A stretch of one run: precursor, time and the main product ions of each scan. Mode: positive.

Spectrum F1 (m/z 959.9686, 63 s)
101.004 58
107.965 62
185.981 54
342.049 49
397.719 55
742.597 57
781.688 51
782.634 51
959.966 999

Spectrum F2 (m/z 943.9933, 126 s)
442.478 57
495.853 44
711.924 40
801.865 40
804.872 38
872.074 50
943.988 999

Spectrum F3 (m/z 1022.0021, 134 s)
101.002 80
362.886 101
558.504 80
710.136 85
896.154 108
943.990 999
944.846 55
944.984 298
946.944 80

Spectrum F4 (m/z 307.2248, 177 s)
95.087 200
136.939 115
146.118 96
152.944 137
211.110 102
226.017 115
226.089 196
257.123 98
305.158 239
307.223 999

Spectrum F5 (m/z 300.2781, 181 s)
70.080 69
112.996 65
125.101 88
140.142 121
165.031 68
194.948 64
223.174 64
246.931 70
261.096 64
300.278 999

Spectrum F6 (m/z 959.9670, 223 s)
231.096 103
288.126 98
329.135 90
369.226 92
383.921 92
386.030 92
608.924 90
723.875 94
957.981 94
959.964 999

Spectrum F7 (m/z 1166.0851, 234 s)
169.992 55
245.079 999
246.080 281
247.081 84
247.122 49
373.198 48
697.127 45
777.797 55
943.993 109
945.982 52

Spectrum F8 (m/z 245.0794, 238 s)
101.012 57
108.045 45
168.922 54
169.044 48
211.069 49
227.068 54
228.022 47
228.965 54
243.167 46
245.079 999

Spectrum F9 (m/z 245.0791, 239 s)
126.004 64
129.978 65
135.060 57
162.007 57
166.986 64
179.001 51
180.060 55
204.941 52
217.995 53
245.078 999

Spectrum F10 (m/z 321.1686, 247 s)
125.063 20
177.089 19
180.985 20
193.049 19
212.753 19
235.149 19
245.078 137
246.078 19
319.226 56
321.167 999

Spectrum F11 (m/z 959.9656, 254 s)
159.085 96
257.047 82
383.851 76
418.883 89
674.801 100
698.867 80
755.266 85
869.895 80
913.666 78
959.964 999

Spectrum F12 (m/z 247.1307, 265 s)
135.051 125
139.887 123
140.144 185
150.068 119
160.045 182
169.050 210
178.081 137
208.087 123
245.080 358
247.130 999

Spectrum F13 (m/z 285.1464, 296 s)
123.076 51
142.121 34
155.091 33
180.929 44
238.003 38
251.214 32
257.107 31
266.147 37
283.194 35
285.147 999

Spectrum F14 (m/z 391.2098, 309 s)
191.066 135
193.084 999
194.089 284
223.129 137
233.114 279
245.115 268
287.159 284
345.168 303
347.184 141
391.207 650

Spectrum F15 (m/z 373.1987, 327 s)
192.111 101
193.085 119
205.085 180
246.125 97
267.133 181
287.123 95
325.142 103
327.156 230
371.179 201
373.198 999

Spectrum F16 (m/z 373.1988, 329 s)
152.047 118
192.075 98
193.086 119
247.130 100
267.131 103
289.146 114
298.137 141
327.156 247
371.178 162
373.199 999

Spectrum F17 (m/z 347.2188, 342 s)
105.067 73
107.086 73
147.080 70
149.097 114
161.099 87
177.124 78
189.184 99
211.061 96
345.193 117
347.220 999

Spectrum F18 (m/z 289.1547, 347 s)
117.071 133
121.104 93
131.081 97
153.097 102
155.118 88
182.052 88
233.089 118
250.156 97
287.161 403
289.154 999

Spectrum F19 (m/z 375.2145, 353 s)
131.053 143
166.076 95
189.091 115
227.161 116
235.131 214
288.171 131
319.206 91
331.187 143
373.200 250
375.214 999

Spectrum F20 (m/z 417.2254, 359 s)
205.084 296
219.099 802
259.132 999
285.147 378
313.178 301
353.168 215
371.183 930
372.190 275
383.217 212
417.224 230

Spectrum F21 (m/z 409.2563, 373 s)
117.008 57
123.048 53
233.115 55
279.159 183
281.174 82
285.141 62
371.165 59
386.205 63
407.180 124
409.256 999

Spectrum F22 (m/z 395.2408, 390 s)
233.153 136
235.129 176
236.135 187
249.148 176
289.139 170
307.148 120
345.229 126
361.235 261
362.229 138
395.242 999

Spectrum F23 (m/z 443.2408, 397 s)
205.086 382
245.116 999
285.145 859
299.161 313
325.179 233
357.166 293
358.169 226
397.195 629
398.202 263
441.262 343

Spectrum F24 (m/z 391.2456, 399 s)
261.146 174
263.163 200
273.184 207
289.178 250
302.185 259
304.201 752
305.204 229
343.188 314
389.232 178
391.244 999

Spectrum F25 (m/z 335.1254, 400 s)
119.088 60
138.971 59
230.113 61
246.159 163
256.301 60
264.165 76
301.200 51
313.181 50
333.207 123
335.125 999

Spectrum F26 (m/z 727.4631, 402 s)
175.166 87
261.112 77
304.181 92
327.930 88
354.836 75
417.212 77
435.219 88
475.267 106
642.259 85
727.460 999

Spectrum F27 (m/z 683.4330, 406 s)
134.115 61
155.071 77
255.091 58
271.158 63
319.231 61
371.161 125
408.158 65
564.243 59
597.316 63
683.431 999

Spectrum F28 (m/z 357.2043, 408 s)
149.060 104
189.088 80
229.120 547
230.122 104
257.109 90
270.159 999
271.158 86
287.163 165
341.207 83
357.207 177

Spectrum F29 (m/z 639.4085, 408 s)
170.088 49
190.061 63
221.077 54
268.053 51
288.170 57
332.199 55
333.201 72
360.255 61
553.297 69
639.408 999

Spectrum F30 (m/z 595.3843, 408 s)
191.184 63
214.119 57
263.129 101
286.308 53
301.147 55
324.200 55
375.200 68
509.267 81
572.008 57
595.380 999

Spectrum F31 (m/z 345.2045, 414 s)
175.150 120
178.094 196
179.069 316
193.079 136
218.130 170
219.101 462
259.130 250
288.197 150
299.164 156
343.223 999

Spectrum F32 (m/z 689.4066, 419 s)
189.086 103
230.128 66
247.129 61
271.130 550
287.120 60
288.132 64
355.187 65
357.203 999
358.211 195
359.207 94

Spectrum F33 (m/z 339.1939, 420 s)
135.907 82
183.101 101
207.099 999
217.197 86
235.132 168
291.203 85
320.227 76
337.096 96
337.232 507
339.192 955

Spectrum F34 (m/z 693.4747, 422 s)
149.057 117
189.086 96
190.096 150
219.096 121
231.100 237
259.128 101
271.130 235
357.203 999
358.207 445
693.477 312

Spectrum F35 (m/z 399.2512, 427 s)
107.090 85
167.008 96
215.076 123
257.123 77
257.172 111
263.129 87
306.091 87
320.170 77
322.689 77
399.253 999

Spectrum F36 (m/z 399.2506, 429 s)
211.134 93
213.154 102
247.129 85
286.310 86
303.166 88
355.180 142
383.235 88
397.195 94
397.283 88
399.249 999

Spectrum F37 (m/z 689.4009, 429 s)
150.064 81
179.070 75
191.068 103
213.125 84
231.135 66
247.094 96
356.193 64
357.204 999
358.207 215
359.219 163

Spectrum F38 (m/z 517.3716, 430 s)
145.109 85
155.091 106
167.013 85
192.182 96
209.151 81
278.130 89
498.489 83
507.496 83
514.303 91
517.369 999

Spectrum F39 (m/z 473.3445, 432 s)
55.040 88
133.981 82
135.048 90
160.993 88
245.111 88
262.181 92
284.933 82
304.175 99
357.153 82
473.345 999

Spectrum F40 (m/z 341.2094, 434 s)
134.074 30
175.163 28
196.092 28
207.101 48
231.138 34
232.139 31
285.188 32
291.235 30
339.192 170
341.209 999

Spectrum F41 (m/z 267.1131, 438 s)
134.106 67
135.115 85
152.143 71
219.068 74
219.102 63
235.217 73
245.135 71
253.926 62
265.161 67
267.112 999

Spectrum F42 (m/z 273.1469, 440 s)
109.066 135
145.103 115
159.118 240
169.102 122
171.116 141
227.180 122
255.174 148
270.311 127
271.319 239
273.146 999

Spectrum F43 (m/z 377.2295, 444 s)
91.058 78
135.053 70
147.123 83
189.167 74
194.143 88
223.124 91
236.152 75
255.101 74
277.142 82
377.229 999

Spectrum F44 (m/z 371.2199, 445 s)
164.082 126
193.086 123
204.113 218
205.084 626
206.089 151
245.114 783
246.118 232
353.209 246
369.242 999
371.216 448

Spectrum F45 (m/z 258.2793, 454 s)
109.089 56
109.139 75
143.083 52
143.100 63
161.137 58
165.164 63
180.152 60
222.868 61
256.262 57
258.279 999

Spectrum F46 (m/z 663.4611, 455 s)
125.921 29
341.209 301
342.210 87
343.222 83
345.240 999
346.243 99
346.310 28
347.268 31
661.440 32
663.467 105

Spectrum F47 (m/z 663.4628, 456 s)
286.308 34
316.782 33
318.197 33
341.207 279
342.203 36
343.218 74
345.201 179
345.240 999
346.245 76
663.472 129

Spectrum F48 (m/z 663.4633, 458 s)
263.132 160
284.886 94
307.213 100
341.111 94
341.204 235
343.223 119
345.238 551
369.231 106
439.194 108
663.465 999

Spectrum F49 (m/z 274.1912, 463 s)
117.067 564
131.085 527
133.100 938
145.103 779
185.132 711
219.171 515
233.153 545
239.177 656
247.205 441
257.192 999

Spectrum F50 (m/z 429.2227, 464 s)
171.074 131
223.134 102
315.193 122
329.091 94
361.234 487
362.238 104
363.243 99
383.217 999
384.221 180
385.219 114

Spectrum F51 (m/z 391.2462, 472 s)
149.026 52
184.080 29
262.176 54
277.102 31
293.208 194
294.215 53
349.149 29
364.369 31
389.232 45
391.245 999

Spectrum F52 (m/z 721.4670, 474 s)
179.067 435
257.146 122
315.193 133
339.187 227
359.208 158
361.233 802
362.236 280
368.230 122
385.234 999
386.239 264

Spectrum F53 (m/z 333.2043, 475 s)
145.097 67
146.106 57
178.098 138
199.109 98
217.197 77
233.115 291
235.208 73
285.213 92
331.223 945
333.205 999

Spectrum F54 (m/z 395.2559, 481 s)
177.023 84
257.178 97
271.128 108
293.201 112
329.182 85
353.207 99
355.192 97
380.236 97
393.239 97
395.255 999

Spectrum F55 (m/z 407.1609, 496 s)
103.055 62
143.087 67
193.080 85
205.086 89
253.157 107
307.222 999
307.719 69
308.229 242
369.195 75
405.256 118

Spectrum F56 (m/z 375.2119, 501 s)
145.105 96
182.106 87
228.149 80
304.206 89
305.857 82
307.224 999
308.228 190
324.218 99
331.867 83
373.214 142

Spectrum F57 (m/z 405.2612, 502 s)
130.012 44
236.081 44
258.075 48
307.225 452
308.230 62
309.225 45
335.156 58
385.064 46
390.233 55
405.260 999

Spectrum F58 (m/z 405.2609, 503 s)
103.055 28
143.086 37
147.080 34
205.175 29
206.085 28
207.095 34
307.224 596
308.231 102
403.240 52
405.263 999

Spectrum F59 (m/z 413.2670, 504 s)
165.054 430
285.184 380
325.181 199
326.222 399
345.243 434
355.228 325
367.225 627
368.226 251
411.250 297
413.266 999

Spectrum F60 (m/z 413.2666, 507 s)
195.097 363
206.130 282
245.150 543
253.153 286
286.188 589
327.191 902
328.199 257
395.254 386
411.250 246
413.268 999

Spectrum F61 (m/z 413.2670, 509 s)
206.127 296
207.097 485
245.148 344
246.159 353
247.131 653
286.189 456
327.194 352
328.193 207
395.256 340
413.267 999

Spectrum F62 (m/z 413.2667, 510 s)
207.099 801
213.123 141
246.160 392
247.130 556
287.162 557
288.169 117
367.229 123
395.255 183
396.260 143
413.267 999

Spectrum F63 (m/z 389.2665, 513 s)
179.068 249
219.101 192
219.136 308
260.173 788
263.161 999
292.166 181
301.176 652
371.251 273
387.253 273
389.267 981

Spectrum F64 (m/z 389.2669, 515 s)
219.098 321
260.173 804
261.181 287
262.187 414
263.160 592
301.177 472
302.221 638
303.226 395
371.256 292
389.266 999

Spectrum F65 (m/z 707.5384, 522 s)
179.108 102
226.953 124
263.162 377
264.169 128
345.244 100
347.253 211
363.228 102
365.266 999
366.271 458
369.253 116

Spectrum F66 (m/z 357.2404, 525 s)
117.073 27
121.106 30
137.103 39
169.124 27
185.104 33
262.142 30
274.709 32
293.226 52
355.227 155
357.240 999

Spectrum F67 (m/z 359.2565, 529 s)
171.120 50
175.140 72
203.136 67
207.141 63
208.139 49
213.148 62
226.947 69
234.165 49
357.239 142
359.257 999

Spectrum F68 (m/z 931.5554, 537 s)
158.964 116
229.117 139
259.160 97
295.129 150
297.186 99
327.199 107
463.244 120
531.307 129
545.284 131
931.556 999

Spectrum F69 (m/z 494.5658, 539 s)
178.081 66
196.017 76
220.938 81
226.952 102
242.293 69
263.107 69
270.313 66
423.888 73
451.246 69
494.564 999

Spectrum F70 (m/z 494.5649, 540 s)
77.959 74
95.087 82
224.094 91
227.117 86
243.292 77
253.125 79
325.204 77
373.210 77
442.340 82
494.566 999

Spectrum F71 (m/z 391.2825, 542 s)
251.161 112
262.191 573
263.162 999
264.166 124
294.177 94
303.193 463
331.175 105
373.268 189
374.282 172
391.282 762

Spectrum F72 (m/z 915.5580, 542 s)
229.124 103
275.159 85
287.158 78
325.216 104
363.195 100
377.208 111
447.249 122
597.370 107
913.539 116
915.557 999

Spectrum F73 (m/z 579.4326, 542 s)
275.160 32
301.211 999
302.214 239
303.216 65
319.220 38
327.160 33
367.225 27
527.298 29
577.311 57
579.433 937

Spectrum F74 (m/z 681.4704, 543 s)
177.087 113
313.211 182
348.190 107
351.280 109
397.247 132
481.316 147
487.239 128
648.440 111
679.449 274
681.468 999

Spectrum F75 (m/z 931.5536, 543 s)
229.118 79
243.135 37
245.112 47
257.152 47
295.129 82
297.182 39
329.171 59
363.195 98
531.306 57
931.552 999

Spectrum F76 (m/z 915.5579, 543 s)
161.056 122
229.121 111
273.148 76
295.127 94
301.211 91
363.194 120
395.188 119
613.348 80
913.539 130
915.557 999

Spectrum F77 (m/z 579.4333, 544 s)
245.170 99
301.211 999
302.215 434
320.248 83
511.373 81
549.393 100
576.310 105
577.325 173
577.530 107
579.434 987

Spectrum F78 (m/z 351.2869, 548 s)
193.119 78
293.283 101
302.256 88
303.266 291
304.273 73
305.266 76
331.219 76
349.181 179
349.243 119
351.288 999

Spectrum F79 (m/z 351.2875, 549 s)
100.076 53
259.203 49
293.284 102
302.257 127
303.264 298
304.268 55
305.248 63
317.285 49
331.300 113
351.288 999

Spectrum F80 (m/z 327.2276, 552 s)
186.152 54
248.245 32
265.250 63
266.255 68
267.264 39
283.258 30
287.313 50
325.157 41
325.214 121
327.228 999

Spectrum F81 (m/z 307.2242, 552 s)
163.155 67
173.128 32
176.148 56
177.169 39
178.164 39
292.787 32
295.761 33
305.171 92
305.246 232
307.225 999

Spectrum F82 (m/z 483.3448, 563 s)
123.046 45
133.108 34
177.129 36
185.043 34
271.092 35
423.233 38
479.896 35
480.550 168
481.550 104
483.343 999

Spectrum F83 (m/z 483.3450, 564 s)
175.142 18
273.111 17
325.129 17
378.167 16
439.277 17
480.414 16
480.553 122
481.553 43
481.793 18
483.344 999

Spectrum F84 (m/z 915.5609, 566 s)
226.950 370
227.951 362
301.223 465
354.270 388
430.919 560
448.253 370
841.883 379
867.513 388
913.545 422
915.550 999

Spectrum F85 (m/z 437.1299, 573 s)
95.050 88
179.108 88
184.940 118
187.038 97
277.178 196
333.134 90
365.248 95
371.165 123
423.360 97
437.130 999

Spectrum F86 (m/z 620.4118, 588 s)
158.974 91
183.117 105
191.138 86
226.947 95
393.720 84
505.396 99
617.438 99
617.930 89
618.425 132
620.412 999

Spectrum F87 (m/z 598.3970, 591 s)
158.964 89
166.091 59
226.952 51
430.910 64
591.155 45
592.273 50
595.430 56
595.924 106
596.435 74
598.398 999

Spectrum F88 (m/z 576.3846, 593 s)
226.947 121
262.894 97
277.115 99
385.369 97
565.883 97
573.047 93
573.916 128
574.124 108
574.395 152
576.380 999

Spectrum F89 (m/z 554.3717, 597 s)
270.277 32
336.258 31
439.256 31
519.502 35
539.991 36
540.417 35
543.410 30
551.887 50
552.398 90
554.372 999

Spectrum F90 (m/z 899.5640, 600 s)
229.123 112
259.167 72
269.122 84
295.129 89
341.210 81
363.194 150
397.232 69
460.228 72
513.284 78
899.565 999

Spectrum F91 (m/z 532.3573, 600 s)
134.104 62
166.096 81
178.116 59
226.945 59
232.150 88
289.134 64
465.147 65
465.209 129
530.371 62
532.360 999

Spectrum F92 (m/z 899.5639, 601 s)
158.965 140
217.124 151
226.950 145
259.135 157
296.139 163
363.198 153
397.234 153
531.317 159
897.573 161
899.564 999

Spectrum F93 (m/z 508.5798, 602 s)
183.093 97
299.170 79
306.892 79
314.247 75
329.255 163
330.252 77
397.234 84
471.107 75
489.210 89
508.579 999

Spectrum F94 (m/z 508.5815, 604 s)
144.073 57
225.168 97
247.144 58
256.301 87
258.307 69
306.891 91
442.888 60
447.908 74
504.787 58
508.579 999

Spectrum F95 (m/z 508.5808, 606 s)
135.080 79
175.098 102
273.957 79
308.802 86
308.882 90
350.840 79
415.769 79
492.548 104
506.583 83
508.583 999

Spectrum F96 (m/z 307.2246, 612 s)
219.093 89
269.293 117
274.023 124
305.158 144
305.241 158
307.222 999

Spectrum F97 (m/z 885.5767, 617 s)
413.265 701
414.267 109
474.110 106
494.567 863
495.300 999
495.569 262
496.302 471
591.259 117
883.573 211
885.569 283

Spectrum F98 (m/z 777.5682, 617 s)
73.964 117
158.960 94
259.238 89
358.158 87
416.967 83
437.194 96
465.229 83
495.305 115
775.432 83
777.565 999

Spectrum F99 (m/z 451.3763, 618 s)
107.086 49
178.991 44
184.888 55
352.202 49
383.301 43
387.242 70
413.264 303
427.251 56
449.734 51
451.377 999

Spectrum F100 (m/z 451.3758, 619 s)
187.114 27
200.867 27
228.230 28
259.019 28
325.226 32
381.293 46
413.268 52
431.329 28
449.333 31
451.376 999

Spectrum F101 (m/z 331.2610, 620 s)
109.103 64
119.084 88
178.078 70
245.220 68
245.894 70
263.155 82
287.242 65
311.241 62
329.240 114
331.258 999

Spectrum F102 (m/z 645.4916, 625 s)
161.058 83
261.112 98
275.148 83
306.164 90
439.148 96
506.005 88
509.575 86
516.382 86
561.396 107
645.487 999

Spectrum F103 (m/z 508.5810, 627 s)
147.080 53
193.124 55
205.118 59
213.128 60
226.956 64
369.032 56
492.550 102
506.332 55
506.727 56
508.581 999

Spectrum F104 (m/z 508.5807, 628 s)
166.086 37
172.119 36
201.862 40
207.095 36
226.953 109
306.900 51
408.316 36
506.523 55
506.574 37
508.579 999

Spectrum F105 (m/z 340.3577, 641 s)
158.120 17
158.962 20
170.184 18
179.182 25
184.177 22
184.891 30
220.944 18
233.115 19
338.342 48
340.358 999

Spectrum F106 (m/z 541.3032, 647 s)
74.053 70
117.074 100
153.134 88
239.083 124
243.941 85
325.214 999
326.217 244
351.265 90
538.600 119
539.601 102

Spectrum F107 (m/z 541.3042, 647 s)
149.124 92
184.897 77
269.306 90
306.903 87
325.213 999
326.218 321
538.563 79
539.396 85
539.607 124
541.311 312

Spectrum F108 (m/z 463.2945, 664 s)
153.055 142
158.964 208
226.953 312
280.259 126
346.870 135
371.655 129
394.329 129
460.822 154
461.356 142
463.295 999

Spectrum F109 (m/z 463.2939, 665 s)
147.116 382
158.966 391
211.124 374
216.259 426
226.950 999
326.886 426
327.228 417
449.312 443
460.269 374
463.296 547

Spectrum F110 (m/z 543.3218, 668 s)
226.953 30
239.083 62
241.079 21
327.230 999
328.233 222
540.343 23
540.538 25
540.847 27
541.412 21
543.322 156

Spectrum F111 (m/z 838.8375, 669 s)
200.952 108
226.952 999
243.947 99
348.911 101
362.924 301
430.916 177
472.780 124
566.881 283
583.394 99
702.868 113

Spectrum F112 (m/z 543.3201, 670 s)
107.086 70
158.967 104
159.110 67
252.878 91
305.252 98
327.230 999
328.233 228
504.148 75
541.420 106
543.327 171

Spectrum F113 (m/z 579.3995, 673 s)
226.951 405
254.285 135
279.192 999
280.197 265
362.928 160
576.384 295
577.388 281
577.437 162
577.866 210
579.401 777

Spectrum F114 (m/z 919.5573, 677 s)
226.953 316
308.890 261
362.936 450
430.910 305
498.894 339
651.884 305
677.984 383
789.991 289
902.529 350
919.552 999

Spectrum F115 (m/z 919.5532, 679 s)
121.067 247
226.951 579
430.912 257
503.252 486
504.247 299
634.882 261
789.989 238
791.015 299
917.570 397
919.561 999

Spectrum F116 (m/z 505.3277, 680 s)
256.302 970
270.309 647
320.860 573
332.844 558
403.364 558
415.315 632
489.338 602
503.344 647
503.411 999
503.494 764

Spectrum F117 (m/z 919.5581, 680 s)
226.951 626
264.073 295
362.936 325
452.232 331
453.952 493
484.497 301
502.229 295
789.995 349
917.562 409
919.555 999

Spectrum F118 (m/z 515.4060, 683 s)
193.121 575
194.127 114
226.950 160
237.110 603
238.114 106
242.928 39
243.937 70
378.830 39
511.835 39
515.406 999

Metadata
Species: Cyanobacteria
Mass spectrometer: maXis
Preparation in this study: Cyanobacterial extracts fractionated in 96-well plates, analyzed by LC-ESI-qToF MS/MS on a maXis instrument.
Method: LC-ESI-qToF MS/MS, maXis
Title: Cyanobacteria
